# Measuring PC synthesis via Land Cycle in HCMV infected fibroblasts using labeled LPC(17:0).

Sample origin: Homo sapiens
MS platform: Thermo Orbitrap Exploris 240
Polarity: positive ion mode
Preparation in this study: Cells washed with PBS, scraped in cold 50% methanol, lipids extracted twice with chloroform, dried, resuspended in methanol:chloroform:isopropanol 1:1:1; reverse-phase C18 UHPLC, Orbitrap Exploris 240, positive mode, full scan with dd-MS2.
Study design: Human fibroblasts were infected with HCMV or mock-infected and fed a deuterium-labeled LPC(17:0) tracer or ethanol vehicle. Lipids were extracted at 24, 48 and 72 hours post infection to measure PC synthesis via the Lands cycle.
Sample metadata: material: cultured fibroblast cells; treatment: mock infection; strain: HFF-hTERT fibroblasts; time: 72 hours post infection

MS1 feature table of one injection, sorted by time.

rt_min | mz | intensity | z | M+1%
8.38 | 988.6849 | 1.1e5 | - | -
8.38 | 366.3731 | 8.2e4 | - | -
8.39 | 596.5979 | 5.5e5 | 1 | 49
8.39 | 696.6143 | 2.4e5 | - | -
8.39 | 869.6068 | 1.8e5 | - | -
8.39 | 966.6272 | 1.4e5 | - | -
8.39 | 889.6493 | 1.3e5 | - | -
8.40 | 398.3347 | 5.5e5 | - | -
8.40 | 635.4650 | 5.1e5 | 1 | 37
8.40 | 837.7008 | 1.7e5 | - | -
8.40 | 828.5857 | 1.5e5 | - | -
8.40 | 702.5425 | 8.0e4 | - | -
8.41 | 594.5820 | 6.1e5 | 1 | 44
8.41 | 1000.7661 | 3.9e5 | 1 | 62
8.41 | 636.5925 | 3.5e5 | 1 | 43
8.41 | 1022.7472 | 3.4e5 | 1 | 55
8.41 | 812.6703 | 2.9e5 | - | -
8.41 | 616.5636 | 2.8e5 | 1 | 40
8.41 | 693.5643 | 2.5e5 | 1 | 62
8.41 | 695.7034 | 2.5e5 | 1 | 51
8.41 | 1215.9909 | 2.3e5 | 1 | 110
8.41 | 858.6802 | 2.1e5 | - | -
8.41 | 653.5713 | 2.0e5 | - | -
8.42 | 641.5465 | 5.4e5 | - | -
8.42 | 806.6064 | 4.2e5 | 1 | 45
8.42 | 701.6385 | 3.1e5 | - | -
8.42 | 776.6441 | 2.9e5 | - | -
8.42 | 772.7020 | 2.3e5 | 1 | 42
8.42 | 688.6083 | 2.3e5 | 1 | 57
8.42 | 597.5088 | 2.2e5 | 1 | 44
8.42 | 537.5353 | 1.2e5 | - | -
8.42 | 448.2694 | 9.7e4 | - | -
8.42 | 853.6944 | 9.6e4 | - | -
8.43 | 834.6801 | 6.9e5 | - | -
8.43 | 830.7075 | 1.7e5 | - | -
8.43 | 687.4782 | 1.4e5 | - | -
8.43 | 913.8177 | 1.2e5 | - | -
8.43 | 829.5921 | 1.1e5 | - | -
8.43 | 789.5489 | 1.0e5 | - | -
8.43 | 429.0886 | 8.2e4 | - | -
8.43 | 537.1659 | 7.9e4 | - | -
8.44 | 812.6986 | 7.6e5 | - | -
8.44 | 861.6815 | 4.8e5 | - | -
8.44 | 624.5564 | 2.6e5 | 1 | 32
8.44 | 669.5786 | 1.7e5 | - | -
8.44 | 708.6497 | 1.6e5 | - | -
8.44 | 629.5110 | 1.1e5 | - | -
8.44 | 1187.9972 | 1.1e5 | - | -
8.44 | 852.6913 | 9.6e4 | - | -
8.44 | 341.2686 | 9.2e4 | - | -
8.44 | 810.5265 | 8.5e4 | - | -
8.44 | 870.6229 | 8.0e4 | - | -
8.44 | 674.5058 | 8.0e4 | - | -
8.44 | 589.5186 | 6.7e4 | - | -
8.45 | 798.6816 | 6.8e5 | 1 | 33
8.45 | 811.6665 | 6.5e5 | - | -
8.45 | 820.6632 | 5.4e5 | 1 | 62
8.45 | 855.6672 | 2.3e5 | - | -
8.45 | 663.4955 | 1.7e5 | - | -
8.45 | 899.8031 | 1.2e5 | - | -
8.45 | 780.6709 | 8.5e4 | - | -
8.45 | 863.6880 | 7.8e4 | - | -
8.46 | 712.6453 | 7.3e5 | 1 | 50
8.46 | 822.5983 | 6.4e5 | 1 | 52
8.46 | 635.5030 | 1.5e5 | - | -
8.46 | 569.5134 | 1.5e5 | - | -
8.46 | 806.6507 | 1.2e5 | - | -
8.46 | 646.5948 | 9.0e4 | - | -
8.46 | 719.5779 | 6.8e4 | - | -
8.47 | 481.4251 | 5.1e5 | 1 | 32
8.47 | 844.5778 | 1.5e5 | - | -
8.47 | 754.5735 | 9.4e4 | - | -
8.47 | 494.4109 | 9.2e4 | - | -
8.47 | 221.1172 | 6.9e4 | - | -
8.48 | 628.5870 | 4.5e5 | 1 | 28
8.48 | 1160.0035 | 1.6e5 | 1 | 93
8.48 | 660.4886 | 1.5e5 | - | -
8.48 | 659.4829 | 9.4e4 | - | -
8.48 | 440.3582 | 8.0e4 | - | -
8.49 | 656.6184 | 6.9e5 | 1 | 37
8.49 | 800.6521 | 6.4e5 | - | -
8.49 | 721.7185 | 6.3e5 | 1 | 54
8.49 | 862.6856 | 2.9e5 | - | -
8.49 | 607.4698 | 2.3e5 | - | -
8.49 | 747.7149 | 1.8e5 | 1 | 45
8.49 | 707.7021 | 1.2e5 | - | -
8.49 | 630.5474 | 1.1e5 | - | -
8.49 | 560.4794 | 1.0e5 | - | -
8.49 | 837.5466 | 6.7e4 | - | -
8.50 | 846.6784 | 3.7e5 | 1 | 55
8.50 | 824.6982 | 3.2e5 | 1 | 45
8.50 | 652.6717 | 2.5e5 | 1 | 64
8.50 | 813.5455 | 2.0e5 | - | -
8.50 | 572.4886 | 1.0e5 | - | -
8.50 | 976.7684 | 8.0e4 | - | -
8.51 | 838.6851 | 8.7e5 | - | -
8.51 | 973.6545 | 8.5e4 | - | -
8.51 | 835.2398 | 8.4e4 | - | -
8.52 | 818.1884 | 9.2e4 | - | -
8.53 | 763.7291 | 5.4e5 | 1 | 72
8.53 | 684.5903 | 2.5e5 | 1 | 49
8.53 | 380.3524 | 1.4e5 | - | -
8.53 | 819.1898 | 1.1e5 | 1 | 75
8.53 | 832.6219 | 8.5e4 | - | -
8.53 | 371.3157 | 6.6e4 | - | -
8.54 | 804.5885 | 4.9e5 | 1 | 50
8.54 | 854.6637 | 3.7e5 | - | -
8.54 | 916.6786 | 2.0e5 | 1 | 64
8.54 | 826.5702 | 1.4e5 | 1 | 49
8.54 | 578.5868 | 1.1e5 | - | -
8.54 | 575.5014 | 8.8e4 | - | -
8.54 | 721.6522 | 8.5e4 | - | -
8.54 | 906.6166 | 7.3e4 | - | -
8.54 | 531.2716 | 6.3e4 | - | -
8.55 | 823.6664 | 5.6e5 | - | -
8.55 | 848.6526 | 3.0e5 | - | -
8.55 | 756.6346 | 1.9e5 | 1 | 49
8.55 | 732.5889 | 1.1e5 | - | -
8.55 | 899.6506 | 9.6e4 | - | -
8.56 | 654.6033 | 5.1e5 | 1 | 47
8.56 | 595.5294 | 2.9e5 | 1 | 51
8.56 | 661.5183 | 2.3e5 | 1 | 32
8.56 | 668.6189 | 2.1e5 | 1 | 42
8.56 | 1212.0333 | 1.9e5 | 1 | 99
8.56 | 639.5672 | 1.3e5 | - | -
8.56 | 685.4990 | 1.3e5 | - | -
8.56 | 988.7654 | 9.5e4 | - | -
8.56 | 420.3191 | 8.2e4 | - | -
8.57 | 682.6345 | 8.2e5 | 1 | 47
8.57 | 740.6573 | 6.1e5 | 1 | 47
8.57 | 596.5976 | 4.2e5 | - | -
8.57 | 849.6836 | 3.7e5 | 1 | 44
8.57 | 1164.8341 | 3.5e5 | 1 | 99
8.57 | 633.4856 | 3.0e5 | 1 | 45
8.57 | 754.6725 | 2.6e5 | 1 | 52
8.57 | 1186.8150 | 2.5e5 | 1 | 74
8.57 | 808.6211 | 2.3e5 | 1 | 41
8.57 | 656.5624 | 2.1e5 | - | -
8.57 | 739.6611 | 1.5e5 | - | -
8.57 | 341.3050 | 1.5e5 | - | -
8.57 | 864.5726 | 9.9e4 | - | -
8.57 | 705.5253 | 9.6e4 | - | -
8.57 | 932.6333 | 8.3e4 | - | -
8.57 | 635.6171 | 8.1e4 | - | -
8.57 | 751.5628 | 7.9e4 | - | -
8.57 | 726.6409 | 7.6e4 | - | -
8.57 | 601.4865 | 7.5e4 | - | -
8.57 | 843.5950 | 6.6e4 | - | -
8.57 | 694.6351 | 6.0e4 | - | -
8.58 | 850.6323 | 1.9e5 | - | -
8.58 | 1263.1185 | 1.0e5 | - | -
8.58 | 642.5464 | 1.0e5 | - | -
8.58 | 830.6029 | 7.8e4 | - | -
8.58 | 385.2740 | 7.5e4 | - | -
8.58 | 409.1622 | 7.2e4 | - | -
8.58 | 1370.3837 | 6.9e4 | - | -
8.58 | 363.1568 | 6.3e4 | - | -
8.59 | 773.7308 | 4.6e5 | 1 | 52
8.59 | 733.7181 | 3.3e5 | 1 | 60
8.59 | 672.6074 | 3.1e5 | 1 | 45
8.59 | 813.6214 | 1.9e5 | - | -
8.59 | 690.6508 | 9.7e4 | - | -
8.59 | 535.5083 | 7.9e4 | - | -
8.59 | 684.5701 | 7.6e4 | - | -
8.59 | 874.6679 | 6.9e4 | - | -
8.61 | 784.6660 | 2.5e5 | 1 | 40
8.61 | 694.5921 | 1.4e5 | 1 | 53
8.61 | 610.5923 | 9.1e4 | - | -
8.61 | 705.6869 | 8.6e4 | - | -
8.61 | 759.7151 | 7.6e4 | - | -
8.61 | 822.6805 | 6.3e4 | - | -
8.61 | 637.5379 | 6.2e4 | - | -
8.63 | 652.6238 | 1.0e5 | - | -
8.63 | 803.5734 | 8.4e4 | - | -
8.64 | 826.6318 | 4.0e5 | 1 | 52
8.64 | 644.5958 | 1.2e5 | - | -
8.64 | 848.6156 | 1.1e5 | 1 | 75
8.64 | 773.6536 | 8.4e4 | - | -
8.64 | 688.6224 | 8.0e4 | - | -
8.64 | 723.7328 | 7.2e4 | - | -
8.65 | 622.6134 | 4.0e5 | 1 | 45
8.65 | 780.5879 | 3.5e5 | 1 | 54
8.65 | 666.6398 | 2.4e5 | 1 | 49
8.65 | 590.5873 | 2.0e5 | 1 | 43
8.65 | 608.5980 | 1.6e5 | - | -
8.65 | 618.5459 | 1.5e5 | - | -
8.65 | 724.5277 | 7.4e4 | - | -
8.66 | 845.6721 | 1.7e5 | - | -
8.66 | 702.6404 | 1.4e5 | 1 | 46
8.66 | 623.5011 | 1.3e5 | 1 | 46
8.66 | 782.6502 | 1.2e5 | - | -
8.66 | 802.5704 | 1.2e5 | - | -
8.66 | 361.2738 | 1.0e5 | - | -
8.66 | 621.5448 | 9.1e4 | - | -
8.66 | 866.7441 | 7.7e4 | - | -
8.67 | 878.6879 | 3.0e5 | 1 | 59
8.67 | 686.5725 | 2.2e5 | 1 | 49
8.67 | 856.7053 | 1.2e5 | - | -
8.67 | 770.6671 | 1.1e5 | - | -
8.67 | 877.6901 | 9.0e4 | - | -
